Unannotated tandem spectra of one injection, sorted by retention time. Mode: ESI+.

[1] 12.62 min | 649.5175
strong (>30%): 226.949 242.927 649.517
medium (5-30%): 135.014 158.964 177.045 200.954 223.973 241.044 243.942 294.945 298.916 311.077 336.934 351.290 352.892 359.212 362.932 394.872 430.912 447.280 451.093 457.353 522.582 532.253 610.541 646.492 647.574

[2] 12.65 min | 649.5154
strong (>30%): 226.948 649.516
medium (5-30%): 115.077 174.952 197.975 200.958 221.073 242.925 243.940 244.935 265.961 279.100 294.936 301.199 307.222 311.925 336.945 362.927 368.323 375.933 448.094 476.921 583.604 607.273 646.364 646.610 647.435 647.505

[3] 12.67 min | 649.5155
strong (>30%): 226.951 649.518
medium (5-30%): 158.967 174.937 175.949 194.166 200.955 227.958 231.056 242.926 243.946 244.907 257.083 259.065 260.223 265.961 267.969 307.976 340.168 362.920 379.918 381.079 384.795 487.419 498.896 537.401 605.299 647.669

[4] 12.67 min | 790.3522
strong (>30%): 226.949 362.929 430.917 515.894
medium (5-30%): 122.096 158.960 227.956 265.962 294.941 363.923 404.915 420.880 431.252 447.905 469.933 498.950 499.913 500.917 514.887 540.911 583.877 653.512 702.853 723.571 724.561 747.007 786.614 788.610

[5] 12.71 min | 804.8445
strong (>30%): 226.951 227.959 362.924 430.914 498.906 566.897
medium (5-30%): 158.960 242.927 265.966 294.948 362.868 379.919 462.931 463.214 537.905 537.951 567.895 568.924 599.872 601.218 634.887 665.965 702.878 703.853 770.839 771.893 801.594 801.639

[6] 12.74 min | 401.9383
strong (>30%): 129.989
medium (5-30%): 90.985 130.985 131.003 155.092 158.960 182.087 226.956 231.045 284.263 287.082 295.125 302.979 306.812 341.357 376.171 399.190

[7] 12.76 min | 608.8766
strong (>30%): 200.952 265.959
medium (5-30%): 129.990 135.119 158.964 188.010 197.972 201.952 203.063 226.954 233.170 242.936 243.953 254.290 268.959 269.069 270.969 283.293 294.927 298.917 305.322 336.929 338.198 362.926 378.916 393.295 438.238 605.413

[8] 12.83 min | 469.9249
strong (>30%): 129.986 197.972 226.960
medium (5-30%): 130.023 130.991 132.992 158.961 180.053 200.952 201.859 211.098 226.937 263.124 265.969 267.969 396.215 407.280 442.404 448.861 450.127 467.485 468.359

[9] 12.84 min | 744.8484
strong (>30%): 226.949 265.962 362.925 404.921
medium (5-30%): 158.967 336.935 363.933 378.889 401.946 430.919 440.948 447.886 469.926 472.902 473.901 497.297 498.936 511.875 537.904 540.900 541.893 567.891 605.910 608.465 679.503 702.867 704.916 742.600

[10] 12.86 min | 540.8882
strong (>30%): 129.986 200.953 226.950
medium (5-30%): 132.990 135.002 159.968 174.931 197.970 198.954 212.094 228.964 229.018 230.929 231.104 242.970 243.945 265.959 269.003 335.154 383.203 407.285 471.370 476.035 494.133 501.402 520.557 538.329 538.634

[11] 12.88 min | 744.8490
strong (>30%): 226.950 265.963 401.932 472.909
medium (5-30%): 200.954 235.121 263.127 281.944 317.170 336.925 338.954 354.897 362.924 405.916 430.918 431.922 437.183 470.006 498.905 514.906 537.897 537.937 540.898 605.895 608.878 636.886 702.944 720.828

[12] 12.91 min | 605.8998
strong (>30%): 129.989 158.965 200.951 226.951 265.964 602.557 603.535
medium (5-30%): 197.977 226.984 227.946 241.057 243.930 247.102 266.177 267.966 268.940 291.929 311.929 335.129 336.933 347.297 354.901 379.918 434.889 437.866 463.226 475.228 603.515

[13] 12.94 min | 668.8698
strong (>30%): 226.964 362.945 430.937
medium (5-30%): 158.973 159.967 227.957 242.933 259.922 294.956 326.916 335.160 362.991 363.945 364.977 393.317 396.168 431.953 432.947 442.284 465.228 465.931 498.929 500.942 566.918 602.586 630.839 634.923 666.554

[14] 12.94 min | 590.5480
strong (>30%): 158.970 200.964 226.962 336.953 587.581
medium (5-30%): 129.995 158.997 160.981 230.946 263.108 265.976 268.967 278.958 280.283 281.280 314.237 321.889 366.926 384.189 404.943 430.956 523.047 534.433 572.556 580.868 587.504 588.544 588.597

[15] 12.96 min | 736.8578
strong (>30%): 158.988 226.985 362.983 430.981 498.982 566.983
medium (5-30%): 271.159 294.986 310.963 321.200 364.980 394.960 420.959 431.990 469.998 499.971 556.961 567.978 577.629 599.297 601.297 608.993 626.943 634.975 641.242 668.646 688.674 702.963

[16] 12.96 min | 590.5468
strong (>30%): 158.984 200.982 226.984 228.986 263.295 273.221 290.200 320.922 336.971 378.212 390.385 434.970 548.678 572.589 587.642
medium (5-30%): 217.150 255.089 262.298 271.012 289.221 331.302 409.252 420.934 443.027 525.569 534.408 587.595 588.635

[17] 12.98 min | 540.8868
strong (>30%): 200.981 226.986
medium (5-30%): 125.157 130.006 132.100 133.002 140.161 142.960 158.986 177.035 188.185 201.991 233.146 242.956 243.979 271.018 275.235 298.972 336.997 340.226 362.982 407.201 443.006 443.391 521.625 538.349 538.603 538.692

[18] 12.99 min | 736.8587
strong (>30%): 226.993 430.992
medium (5-30%): 105.908 158.990 173.119 294.993 309.212 353.161 362.992 381.167 395.008 402.017 431.998 433.011 435.964 462.956 465.042 465.291 498.992 514.971 522.674 566.996 634.995 636.018 667.642 668.691 702.997 734.806

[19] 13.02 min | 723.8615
strong (>30%): 226.986 430.977 590.637 608.970
medium (5-30%): 91.934 130.134 158.984 198.001 266.988 294.978 295.980 317.045 362.977 402.010 405.979 432.989 447.973 521.036 537.983 538.965 566.959 591.577 609.973 610.973 634.984 658.504 687.526 702.987

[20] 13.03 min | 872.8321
strong (>30%): 226.975 362.967 430.959
medium (5-30%): 158.982 227.020 227.974 277.218 293.180 294.968 303.225 305.210 363.973 469.973 498.951 514.929 566.958 567.945 579.956 590.608 591.602 634.948 666.621 702.952 734.979 770.945 771.956 838.935 840.912

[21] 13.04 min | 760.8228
strong (>30%): 226.974
medium (5-30%): 158.978 192.099 200.974 209.144 216.944 249.169 265.993 284.946 294.970 295.973 337.958 352.940 362.968 388.291 402.019 404.957 420.941 421.929 422.929 430.972 435.940 552.124 590.595 608.950 676.943 693.631 758.424

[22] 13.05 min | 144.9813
strong (>30%): 103.963 121.973 123.974 131.971 133.970
medium (5-30%): 69.917 104.965 105.962 106.048 122.975 124.045 131.066 132.075

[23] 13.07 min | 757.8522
strong (>30%): 226.966 265.980 420.920 755.610
medium (5-30%): 159.980 225.135 299.024 336.950 362.947 401.956 404.950 430.944 472.937 486.938 488.921 498.943 538.334 584.954 608.925 617.066 623.296 624.896 635.926 644.077 677.928 702.889 702.920 755.735

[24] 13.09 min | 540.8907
strong (>30%): 200.959 226.958
medium (5-30%): 107.976 129.991 158.971 174.952 197.991 198.804 216.925 226.859 227.955 242.941 243.944 265.971 270.983 335.180 339.156 362.944 371.183 378.937 379.923 389.204 423.916 470.358 475.326 494.596 522.297 538.631

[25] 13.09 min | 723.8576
strong (>30%): 226.959 362.940 430.929 608.903
medium (5-30%): 129.988 155.057 158.969 200.954 205.082 268.946 336.941 367.187 382.927 384.202 401.948 404.925 460.940 469.949 472.921 498.940 519.167 590.560 591.577 634.922 676.900 685.466 702.893 721.620

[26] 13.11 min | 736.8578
strong (>30%): 226.950 362.926 430.916 498.900 634.875
medium (5-30%): 158.962 159.968 226.996 294.939 363.936 381.289 432.927 499.898 540.902 566.886 567.898 605.477 634.941 683.902 702.862
weak (<5%): 174.941 175.038 176.934 227.951 371.170 624.856 635.831 735.319

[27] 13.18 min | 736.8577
strong (>30%): 226.949 362.925 430.913
medium (5-30%): 158.959 227.951 294.938 498.900 566.888 625.854 634.877 702.865 703.854
weak (<5%): 363.928 396.882 463.210 499.887 734.442

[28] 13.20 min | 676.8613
strong (>30%): 158.963 200.950 226.949 242.926 336.924 404.910 430.910 472.898 540.890 566.881
medium (5-30%): 106.951 174.932 265.964 272.955 294.936 306.676 338.926 362.926 363.923 431.919 446.882 472.781 498.898 514.893 515.910 582.864 634.880 650.859

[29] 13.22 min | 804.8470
strong (>30%): 226.948 770.851
medium (5-30%): 90.978 108.947 158.961 226.991 227.951 228.959 258.908 294.933 362.921 398.895 414.872 424.892 430.908 446.874 498.912 514.888 534.873 560.892 582.855 602.865 603.098 634.875 670.868 696.838 702.858 702.884

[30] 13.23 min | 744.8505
strong (>30%): 226.950 336.930 404.912 540.889
medium (5-30%): 106.952 158.960 200.950 242.926 338.080 362.924 382.924 401.953 424.904 430.920 444.853 446.894 463.900 469.901 469.942 472.900 473.898 492.897 515.903 543.268 582.878 634.866 652.846 676.850

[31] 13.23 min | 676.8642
strong (>30%): 226.953 336.925 404.911
medium (5-30%): 158.961 200.951 227.948 228.959 242.923 265.954 294.929 310.908 336.969 337.005 362.922 378.906 405.116 405.953 408.908 430.918 442.878 448.917 472.903 474.951 498.903 540.894 564.863 566.889 570.867

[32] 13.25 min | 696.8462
strong (>30%): 288.917
medium (5-30%): 158.960 220.931 226.951 227.951 290.917 292.910 350.891 356.904 362.934 424.893 482.829 486.862 518.815 554.852 568.173 602.854
weak (<5%): 238.943 304.998 324.887 358.916 404.927 422.875 430.911 456.849 488.871 502.850 510.453

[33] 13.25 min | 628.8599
strong (>30%): 288.920
medium (5-30%): 158.969 220.832 220.934 226.949 246.946 262.924 272.935 285.942 289.925 290.942 304.905 310.921 356.904 368.894 422.829 424.894 470.856 481.863 489.882 492.877
weak (<5%): 120.080 231.193 238.909 256.118 354.905 406.899 624.834

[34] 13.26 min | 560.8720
strong (>30%): 220.932 288.920
medium (5-30%): 90.984 106.950 158.961 200.949 221.938 222.939 226.948 228.926 237.101 238.941 262.924 330.884 336.888 338.845 358.234 360.880 363.895 376.879 392.885 418.877 494.775
weak (<5%): 230.929 242.925 288.221 330.914 522.857

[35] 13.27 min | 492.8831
strong (>30%): 220.934 288.919
medium (5-30%): 90.977 152.941 158.959 188.921 221.940 222.935 223.925 226.953 232.919 238.941 256.913 262.938 266.897 286.900 289.923 302.900 350.913 352.862 354.880 368.841 398.824 402.225 422.864 438.834 488.792 490.862

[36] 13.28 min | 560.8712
strong (>30%): 220.935 288.920
medium (5-30%): 158.967 200.948 204.957 217.116 221.943 222.935 224.933 224.960 226.954 230.096 250.933 282.890 283.877 289.054 289.918 292.952 300.953 308.885 318.879 324.942 356.911 362.910 392.875 434.869 442.858 493.290

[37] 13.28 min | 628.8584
strong (>30%): 220.934 288.922
medium (5-30%): 158.959 174.927 200.951 221.946 226.949 227.955 242.929 256.906 272.942 280.897 290.923 296.903 318.865 336.936 350.894 355.889 356.912 362.929 372.877 385.050 414.876 418.875 422.856 424.907 430.927 548.850

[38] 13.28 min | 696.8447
strong (>30%): 288.918
medium (5-30%): 158.965 214.048 220.934 226.951 238.953 242.922 280.917 288.963 289.921 292.901 350.887 354.876 356.907 399.882 418.881 418.916 424.904 434.857 450.843 476.867 486.870 496.828 502.848 516.941 530.816 548.840 632.810

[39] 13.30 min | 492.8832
strong (>30%): 220.933 288.923
medium (5-30%): 90.981 158.964 162.923 186.927 188.916 214.914 221.935 224.937 238.951 278.896 286.126 289.932 292.905 318.878 329.870 350.896 354.900 355.898 356.920 362.908 394.853 404.269 436.208 490.375 490.846 491.247

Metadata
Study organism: Scleractinia
Acquired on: maXis
Preparation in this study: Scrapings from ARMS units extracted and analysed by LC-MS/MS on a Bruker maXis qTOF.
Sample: material: ARMS unit scrapings; setting: coral reef with pH gradient, Papua New Guinea; method: maXis qTOF LC-MS
Study: Papua New Guinea pH gradient ARMS
Tags: marine, coral, ARMS
Accession: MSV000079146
